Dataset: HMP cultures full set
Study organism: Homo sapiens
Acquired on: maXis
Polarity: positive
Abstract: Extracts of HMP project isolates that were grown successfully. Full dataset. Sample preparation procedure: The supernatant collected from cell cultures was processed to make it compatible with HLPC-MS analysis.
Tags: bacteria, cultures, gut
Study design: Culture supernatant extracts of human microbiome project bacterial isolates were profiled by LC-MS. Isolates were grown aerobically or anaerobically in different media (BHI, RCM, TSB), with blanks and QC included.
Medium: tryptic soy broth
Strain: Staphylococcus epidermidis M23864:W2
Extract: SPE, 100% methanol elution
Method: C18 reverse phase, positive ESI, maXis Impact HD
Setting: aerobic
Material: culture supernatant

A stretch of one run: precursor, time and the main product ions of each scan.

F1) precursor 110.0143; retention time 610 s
strong (>30%): 96.0025 86.9969
medium (5-30%): 105.0088 99.0077
weak (<5%): 110.0137 106.0087 97.0031 95.0045 85.9980 77.9907

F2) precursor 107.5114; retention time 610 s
strong (>30%): 96.0018 95.0048 86.9968 85.9998
medium (5-30%): 103.9897 97.9459 86.1047 79.0262 76.9937

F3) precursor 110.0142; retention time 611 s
strong (>30%): 96.0025 86.9970
medium (5-30%): 105.0082 99.0078 85.9988 77.9914
weak (<5%): 106.0080 99.9424 97.0028 95.0048 90.9407 87.9982

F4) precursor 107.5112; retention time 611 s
strong (>30%): 96.0031 95.0057 86.9953 85.9988
medium (5-30%): 105.9497 104.0106 97.9412 88.9251

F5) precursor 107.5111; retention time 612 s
strong (>30%): 95.0049 86.9958 85.9989
medium (5-30%): 105.0211 102.0209 98.0013 97.9459 97.0000 96.0048 95.9917 94.0051 88.9231 87.9997 84.9973 81.0230

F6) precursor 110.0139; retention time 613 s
strong (>30%): 96.0025 86.9972
medium (5-30%): 105.0082 99.0066 85.9994 77.9911
weak (<5%): 110.0157 99.9412 98.0066 97.0029 95.0044

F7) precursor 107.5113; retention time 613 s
strong (>30%): 95.0056 88.9266 86.9976 85.9981
medium (5-30%): 104.0121 99.9415 99.0093 97.0296 96.0012 93.0104 84.9974 76.9930
weak (<5%): 96.8529

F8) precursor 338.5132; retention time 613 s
strong (>30%): 315.0637 312.1509 244.1646 110.0677
medium (5-30%): 320.1705 318.1100 314.1505 298.1493 274.1493 271.0756 266.1604 248.1523 240.1288 223.0524 218.1493 217.1376 178.1338 147.1092 139.0519 129.0910 120.0760 116.0805 116.0654 115.0784 111.0681 104.0467 85.0789 84.0730

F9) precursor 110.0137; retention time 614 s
strong (>30%): 96.0023 86.9970
medium (5-30%): 105.0083 99.0066 95.0051 85.9987 77.9907
weak (<5%): 110.0149 97.0038

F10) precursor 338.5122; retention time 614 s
strong (>30%): 315.0645 110.0641
medium (5-30%): 323.1717 320.1625 313.1862 312.1470 299.1669 298.1559 284.1599 245.1262 244.1592 240.1248 226.1535 226.1257 198.0977 190.9417 184.1118 182.1393 161.1044 161.0807 156.9745 153.0941 147.1073 132.0746 130.0788 129.0949 111.0690 84.0725

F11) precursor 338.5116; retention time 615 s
strong (>30%): 315.0620 244.1678 240.1218 147.1111 110.0662
medium (5-30%): 317.9836 312.1503 298.6765 298.1496 285.0503 271.0656 266.1564 250.1259 245.1492 234.1237 231.1206 226.1297 203.1294 195.1071 156.0690 136.0850 130.0822 129.0954 122.0953 120.0771 86.0922 84.0740 83.0532

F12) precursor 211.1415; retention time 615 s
strong (>30%): 211.1386
medium (5-30%): 204.9778 186.9516 182.9100 154.0699 153.0876 149.9348 144.9532 143.9938 139.1279 129.1488 98.0507 84.9520
weak (<5%): 207.1258 183.1403 146.9346 141.9642 104.1107 103.9882

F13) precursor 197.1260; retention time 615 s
strong (>30%): 197.1237
medium (5-30%): 190.9909 188.8756 178.9647 175.9813 174.9541 174.8941 172.9758 169.1309 169.1121 158.0015 155.9634 154.0716 146.9697 144.9225 143.9688 141.1360 140.9485 131.9451 128.9605 126.9580 126.0873 119.9462 117.9291 113.9621 112.1055 102.9390 98.0571

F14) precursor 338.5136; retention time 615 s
strong (>30%): 315.0694 298.1519 244.1622 240.1259 110.0676 84.0736
medium (5-30%): 332.8767 316.0664 314.8616 314.0688 297.0504 294.8731 285.0527 269.8594 231.1226 227.2714 226.1528 226.1261 217.1313 184.1080 164.0758 147.1093 130.0816 129.0975 123.0508 120.0706 104.0451 102.0499

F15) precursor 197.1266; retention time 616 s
strong (>30%): 197.1253
medium (5-30%): 191.0175 180.0940 172.9723 169.1308 163.9344 159.9635 155.9818 154.9628 154.0704 154.0452 153.0565 151.9839 149.9562 140.9461 136.0835 133.9652 132.9568 129.9655 124.1100 82.9257
weak (<5%): 171.9667 140.9240 118.9390 98.0530

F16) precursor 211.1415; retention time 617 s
strong (>30%): 211.1419
medium (5-30%): 138.1215 110.0657 86.0921
weak (<5%): 193.9224 183.1541 182.0661 175.9837 171.9843 168.9491 158.9884 154.0854 145.0686 139.0681 137.0715 130.0796 125.9817 119.0445 114.0853 113.9617 112.0760 87.9382 86.0531

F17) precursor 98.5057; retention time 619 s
strong (>30%): 96.0019 86.9971
medium (5-30%): 96.9988 95.0081
weak (<5%): 90.9340 85.9998 77.9910

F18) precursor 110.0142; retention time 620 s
strong (>30%): 96.0023 86.9972
medium (5-30%): 106.0084 105.0080 99.0074 77.9918
weak (<5%): 98.0085 97.0206 97.0031 95.0061 85.9981

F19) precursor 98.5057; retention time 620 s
strong (>30%): 96.0029 86.9974
medium (5-30%): 97.0011 90.9422 89.9343 82.9883 77.9922

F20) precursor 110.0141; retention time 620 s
strong (>30%): 96.0026 86.9969
medium (5-30%): 105.0079 99.0075 77.9921
weak (<5%): 110.0124 106.0110 98.0051 97.0047 95.0034 90.9412 87.9984 85.9987

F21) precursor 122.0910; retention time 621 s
strong (>30%): 105.0628
medium (5-30%): 113.9528 106.0656 104.0044 99.9410 88.9319 88.0162
weak (<5%): 104.9456 103.0470

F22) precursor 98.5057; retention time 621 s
strong (>30%): 96.0026 86.9976
medium (5-30%): 97.0031 90.9406 87.9985 85.9994

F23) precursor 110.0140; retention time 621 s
strong (>30%): 96.0025 86.9972
medium (5-30%): 105.0077 99.0068 97.0035 77.9925
weak (<5%): 110.0145 106.0059 99.9407 98.0082 95.0054 87.9970 86.0001

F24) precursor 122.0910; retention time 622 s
strong (>30%): 105.0629
medium (5-30%): 122.0911 117.9494 113.9599 108.9505 103.0460 95.0187 92.9461 90.9401 79.0472
weak (<5%): 106.0668 102.1066 100.9361 99.9441

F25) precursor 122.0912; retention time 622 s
strong (>30%): 105.0632
medium (5-30%): 122.0887 113.9570 99.9428
weak (<5%): 108.9529 106.9678 106.0243 105.0853 101.9970 93.0297 90.9404

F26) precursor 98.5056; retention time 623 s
strong (>30%): 96.0020 86.9966
medium (5-30%): 86.0011
weak (<5%): 94.0064

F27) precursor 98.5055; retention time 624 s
strong (>30%): 96.0016 86.9971
medium (5-30%): 96.0630 90.9416 86.0012
weak (<5%): 97.0044 88.0174

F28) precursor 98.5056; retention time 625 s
strong (>30%): 96.0024 86.9975
medium (5-30%): 97.0021 95.0076 90.9393 83.9960 77.9898

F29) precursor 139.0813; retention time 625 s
strong (>30%): 139.0816
medium (5-30%): 131.9460 129.9725 128.9687 127.9618 121.0703 117.0081 116.9693 116.9412 113.9556 104.9408 98.9758 90.9435

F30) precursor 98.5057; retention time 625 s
strong (>30%): 96.0021 86.9970
medium (5-30%): 90.9424 89.9302 88.0157 77.9875

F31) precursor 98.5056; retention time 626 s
strong (>30%): 96.0028 86.9968
medium (5-30%): 96.0916 90.9403 85.9983 82.9901 77.9933
weak (<5%): 88.9439

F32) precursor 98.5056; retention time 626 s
strong (>30%): 96.0024 86.9989
medium (5-30%): 97.0053 95.0038 90.9409 87.9754 85.9935

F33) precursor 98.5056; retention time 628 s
strong (>30%): 96.0023 86.9977
medium (5-30%): 97.0037 95.0045 90.9388 87.0436 87.0322 85.9999 82.9901

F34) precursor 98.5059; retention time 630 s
strong (>30%): 96.0029 86.9976
medium (5-30%): 97.0011 95.0036 90.9441 87.0542 85.9975

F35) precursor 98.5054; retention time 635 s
strong (>30%): 96.0031 86.9962
medium (5-30%): 96.9991 95.0051 90.9402 75.9927

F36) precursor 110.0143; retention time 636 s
strong (>30%): 96.0028 86.9967
medium (5-30%): 105.0089 99.0060 77.9913
weak (<5%): 99.9422 98.0078 97.0012 90.9383 87.0185 85.9992 82.9878

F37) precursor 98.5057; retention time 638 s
strong (>30%): 96.0032 86.9979
medium (5-30%): 95.0023 90.9415 87.0450 77.9904

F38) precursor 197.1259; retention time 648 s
strong (>30%): 197.1258
medium (5-30%): 174.9653 169.1316 154.0650 98.0558
weak (<5%): 186.9276 174.9863 173.9761 168.9207 164.9823 154.9806 142.0484 126.9532 119.9455

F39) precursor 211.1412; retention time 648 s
strong (>30%): 211.1402
medium (5-30%): 183.1472 98.0532 86.0893
weak (<5%): 206.0305 187.0744 182.1367 169.1085 162.0025 153.0880 151.0695 150.9317 142.9738 127.0869 125.9776 114.0883 113.0652 110.0650 98.0985 84.9528

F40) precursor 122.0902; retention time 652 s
strong (>30%): 105.0633
medium (5-30%): 122.0923 115.9370 106.0652
weak (<5%): 79.0468

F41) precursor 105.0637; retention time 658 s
strong (>30%): 105.0641
medium (5-30%): 97.0238 92.0165 79.0451 78.0325 77.0302

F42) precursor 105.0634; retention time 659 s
strong (>30%): 105.0643
medium (5-30%): 103.0435 102.0217 93.0137 90.0122

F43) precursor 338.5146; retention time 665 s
strong (>30%): 244.1623
medium (5-30%): 331.1189 315.0672 312.1471 299.1569 298.1526 274.1504 264.1298 258.1385 248.1459 247.1325 245.1501 240.1275 226.1287 217.1352 211.1474 209.1256 203.1154 190.0924 164.0811 147.1099 130.0828 129.0922 110.0673 106.0450 102.0430 84.0729 84.0599

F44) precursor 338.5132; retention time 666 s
strong (>30%): 244.1629 240.1188 147.1077 110.0655 84.0722
medium (5-30%): 334.1008 320.6589 320.1660 319.0468 315.1576 312.1495 298.1612 266.1566 250.1297 245.1611 226.1237 221.1246 217.1326 203.1133 198.1026 197.1289 181.0943 167.1129 129.0966 111.0692 104.0473 84.0561 84.0371

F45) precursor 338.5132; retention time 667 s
strong (>30%): 244.1651 110.0656 84.0732
medium (5-30%): 315.0745 312.1458 298.1477 288.1387 266.1562 245.1652 240.1231 238.9490 231.1146 226.1512 217.1249 199.1188 184.1027 155.0889 147.1067 130.0834 129.0924 123.0478 122.0701 120.0748 116.0665 115.0824 104.0478 84.0364 81.0368

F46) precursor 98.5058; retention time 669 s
strong (>30%): 96.0025 86.9960
medium (5-30%): 77.9929
weak (<5%): 95.0043

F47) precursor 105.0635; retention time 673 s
strong (>30%): 105.0641
medium (5-30%): 103.0485 90.0143 79.0414

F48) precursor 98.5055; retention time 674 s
strong (>30%): 86.9964
medium (5-30%): 96.0011 93.9986 90.9361 89.0339 77.9907

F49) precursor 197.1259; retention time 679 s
strong (>30%): 197.1256
medium (5-30%): 169.1290 154.0696
weak (<5%): 180.0746 167.9683 167.0166 154.9402 152.1034 141.0946 124.1062 97.0572

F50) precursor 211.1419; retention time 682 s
strong (>30%): 211.1420
medium (5-30%): 86.0876
weak (<5%): 204.9396 202.0688 200.9815 200.0424 194.1129 189.0539 167.9520 164.0999 161.0651 159.0101 155.1471 154.0691 154.0401 147.9523 146.9927 138.1197 132.0041 128.9563 127.0813 125.9778 114.0850 110.0651 98.0554 86.0501 85.9355

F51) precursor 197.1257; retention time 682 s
strong (>30%): 197.1262
medium (5-30%): 154.0735 124.1049 98.0531
weak (<5%): 169.1319 155.0721 143.9669 141.1329 139.9818 133.0668 120.9747 114.0623 85.0671
